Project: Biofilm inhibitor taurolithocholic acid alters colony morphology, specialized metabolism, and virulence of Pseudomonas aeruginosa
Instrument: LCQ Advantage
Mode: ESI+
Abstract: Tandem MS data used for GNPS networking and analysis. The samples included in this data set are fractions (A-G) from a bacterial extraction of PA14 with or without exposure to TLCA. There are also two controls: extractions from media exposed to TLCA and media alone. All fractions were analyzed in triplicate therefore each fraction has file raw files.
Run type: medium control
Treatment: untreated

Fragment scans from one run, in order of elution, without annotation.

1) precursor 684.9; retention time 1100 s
<mz>354.8 358.0 358.6 359.5 428.8 429.8 684.8</mz>
<intensity>13 5 16 10 100 40 5</intensity>

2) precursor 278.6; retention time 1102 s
<mz>108.7 148.9 152.0 165.1 166.7 170.9 200.2 202.4 204.5 213.8 214.7 231.0 232.1 233.9 235.9 242.3 243.3 245.8 249.7 250.6 252.0 260.7 262.6 263.4 264.5 271.1</mz>
<intensity>7 78 12 10 68 9 6 7 100 14 6 30 8 10 16 41 18 7 10 14 22 66 20 35 18 16</intensity>

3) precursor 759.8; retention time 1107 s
<mz>266.7 281.0 282.6 283.7 284.7 298.5 299.5 300.6 354.7 355.7 356.6 358.4 359.4 414.7 428.7 429.7 430.7 502.8 503.7 504.7 741.7</mz>
<intensity>5 15 8 4 7 100 49 11 10 6 6 21 10 5 34 51 10 54 93 20 16</intensity>

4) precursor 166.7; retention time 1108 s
<mz>86.7 104.7 106.8 120.9 122.5 134.6 137.9 138.7 139.6 148.7 152.4 166.9</mz>
<intensity>3 9 6 5 5 10 7 8 3 77 12 100</intensity>

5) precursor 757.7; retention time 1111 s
<mz>266.8 280.8 282.6 298.4 357.6 358.4 370.0 386.7 414.8 428.8 444.5 502.3 502.9 718.3</mz>
<intensity>11 15 6 100 4 48 4 6 11 25 5 14 32 4</intensity>

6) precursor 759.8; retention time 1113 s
<mz>266.7 280.8 281.9 282.7 297.6 298.5 299.6 300.5 344.7 354.8 355.9 358.5 359.5 415.6 428.8 429.7 430.8 502.8 503.7 504.7 741.6 758.1</mz>
<intensity>6 16 5 6 10 100 45 9 5 9 10 19 10 4 33 43 15 44 90 21 9 8</intensity>

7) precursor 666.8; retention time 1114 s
<mz>354.9 431.0 455.0 540.1 555.8 566.8 599.2 638.2 647.1 667.2</mz>
<intensity>27 51 77 20 42 9 23 36 100 67</intensity>

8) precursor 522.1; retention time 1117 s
<mz>297.6 333.6 351.2 395.6 409.6 521.8</mz>
<intensity>4 6 8 38 100 28</intensity>

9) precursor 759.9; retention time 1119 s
<mz>266.9 280.9 282.0 283.6 297.5 298.5 299.6 300.5 354.6 358.4 359.5 415.7 428.8 429.8 430.8 502.7 503.7 504.8 741.5 758.0</mz>
<intensity>6 13 11 5 6 100 36 20 5 22 10 5 27 42 15 41 83 22 13 6</intensity>

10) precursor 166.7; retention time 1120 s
<mz>82.7 104.8 110.8 113.7 120.9 124.7 137.5 138.8 148.7 149.5 152.6 165.0 166.8</mz>
<intensity>2 13 2 3 6 4 2 14 34 4 13 3 100</intensity>

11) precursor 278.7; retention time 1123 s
<mz>104.7 148.7 166.7 167.7 182.6 192.8 202.3 203.3 204.5 222.4 242.7 250.4 260.3 261.0 266.6 278.8</mz>
<intensity>4 38 71 5 9 6 7 9 100 5 23 4 16 4 6 72</intensity>

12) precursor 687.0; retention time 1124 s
<mz>238.2 286.9 355.2 356.8 358.5 359.6 360.7 361.6 428.8 429.9 430.7 431.7 652.6 668.5 685.2 686.8</mz>
<intensity>4 4 7 8 10 15 14 11 38 69 100 73 5 9 13 32</intensity>

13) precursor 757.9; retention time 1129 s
<mz>266.7 280.9 282.4 296.5 297.7 298.5 312.1 354.9 358.4 414.8 428.6 502.7 686.0 742.6</mz>
<intensity>12 8 10 5 24 94 4 9 45 9 44 100 5 6</intensity>

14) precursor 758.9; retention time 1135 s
<mz>266.5 267.6 280.8 282.5 297.7 298.5 299.6 354.7 358.4 359.4 414.7 428.7 429.8 502.8 503.8 740.5 758.8</mz>
<intensity>5 5 14 6 7 100 12 5 14 4 6 55 15 87 27 14 5</intensity>

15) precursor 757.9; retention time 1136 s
<mz>266.8 280.9 282.5 297.2 298.4 354.8 358.2 414.8 428.8 502.7 757.6</mz>
<intensity>5 15 8 10 100 12 20 5 32 87 5</intensity>

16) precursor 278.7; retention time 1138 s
<mz>149.0 163.5 166.5 176.6 188.5 191.6 200.8 204.5 218.7 219.8 220.6 231.5 233.0 234.1 242.6 245.2 246.6 249.5 259.7 260.5 263.4 264.7 278.9</mz>
<intensity>36 5 21 14 5 4 7 100 8 12 5 10 7 10 11 11 6 13 9 74 19 26 39</intensity>

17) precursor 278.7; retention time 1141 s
<mz>120.1 148.6 163.0 166.6 169.8 181.8 203.7 204.5 212.7 242.7 248.4 251.0 260.7 263.7 264.7 269.9 279.0</mz>
<intensity>7 20 17 29 6 7 22 100 7 4 11 4 18 8 5 4 23</intensity>

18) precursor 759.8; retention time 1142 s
<mz>266.8 281.0 282.2 283.0 283.7 285.1 297.6 298.4 299.6 300.5 354.7 358.5 359.5 360.4 414.8 416.6 428.8 429.8 430.9 501.9 502.8 503.7 504.7 741.6</mz>
<intensity>14 16 7 5 5 5 7 76 52 26 5 17 11 6 6 4 26 46 11 4 53 100 19 14</intensity>

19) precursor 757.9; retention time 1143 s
<mz>266.7 280.6 282.5 297.9 298.5 354.7 357.8 358.5 414.9 428.8 502.7 757.9</mz>
<intensity>5 7 12 9 100 5 4 16 8 33 71 7</intensity>

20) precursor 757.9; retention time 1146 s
<mz>266.8 280.9 282.5 284.4 297.4 298.4 344.5 357.6 358.4 414.7 428.7 502.6 757.8</mz>
<intensity>12 14 8 5 6 100 6 9 33 6 45 94 5</intensity>

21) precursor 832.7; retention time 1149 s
<mz>266.8 268.8 280.9 284.5 298.4 299.5 354.8 355.8 358.0 376.9 414.6 428.4 502.7 503.6 760.4 814.5</mz>
<intensity>10 8 7 15 14 7 100 14 4 5 11 16 23 5 6 13</intensity>

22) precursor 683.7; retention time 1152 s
<mz>354.8 358.3 428.2 428.8 562.6 683.7</mz>
<intensity>19 24 7 100 5 6</intensity>

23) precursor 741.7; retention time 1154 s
<mz>350.6 461.0 487.2 496.2 575.6 584.1 684.2 725.2 742.1</mz>
<intensity>16 20 7 4 17 24 8 100 63</intensity>

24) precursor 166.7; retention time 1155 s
<mz>82.5 106.9 119.7 120.8 124.9 138.7 139.5 147.6 148.7 149.8 166.8</mz>
<intensity>5 8 8 21 4 14 7 4 100 17 86</intensity>

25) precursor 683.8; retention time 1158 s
<mz>284.7 324.6 354.7 358.3 428.7 683.7</mz>
<intensity>5 5 12 27 100 5</intensity>

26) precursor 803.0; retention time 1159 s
<mz>412.9 437.0 460.1 504.7 595.0 599.6 634.8 660.6 683.2 689.9 714.5 750.7 752.7 768.5 769.1 772.9 784.3 793.5 803.0</mz>
<intensity>100 9 27 19 39 22 8 7 8 13 19 30 9 44 5 5 8 24 12</intensity>

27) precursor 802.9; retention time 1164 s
<mz>413.1 472.1 567.9 611.4 639.6 643.9 672.9 713.4 721.2 726.1 771.6 782.2 785.4 788.2 794.4 803.2</mz>
<intensity>36 100 11 21 46 6 14 39 31 37 10 6 10 40 24 24</intensity>

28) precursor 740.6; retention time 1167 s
<mz>490.9 502.6 531.7 578.2 581.2 581.9 582.7 601.7 631.5 640.0 641.1 657.5 668.1 676.7 693.8 708.1 714.4 721.6 722.5 727.7</mz>
<intensity>12 27 27 29 20 65 40 76 62 12 29 19 71 19 29 14 17 41 12 100</intensity>

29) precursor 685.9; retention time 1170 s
<mz>284.6 354.8 355.8 356.8 358.6 359.5 360.4 428.8 429.8 430.7 445.8 667.6 684.2</mz>
<intensity>5 11 11 5 16 13 7 73 100 57 6 8 6</intensity>

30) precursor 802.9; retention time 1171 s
<mz>411.4 430.5 441.1 448.6 629.9 630.6 634.7 636.3 640.3 668.0 673.0 689.9 695.2 705.4 711.9 724.7 726.9 739.9 758.0 783.4 785.2 802.8</mz>
<intensity>43 32 20 36 62 86 18 21 41 90 49 14 88 34 100 19 56 17 34 41 46 25</intensity>
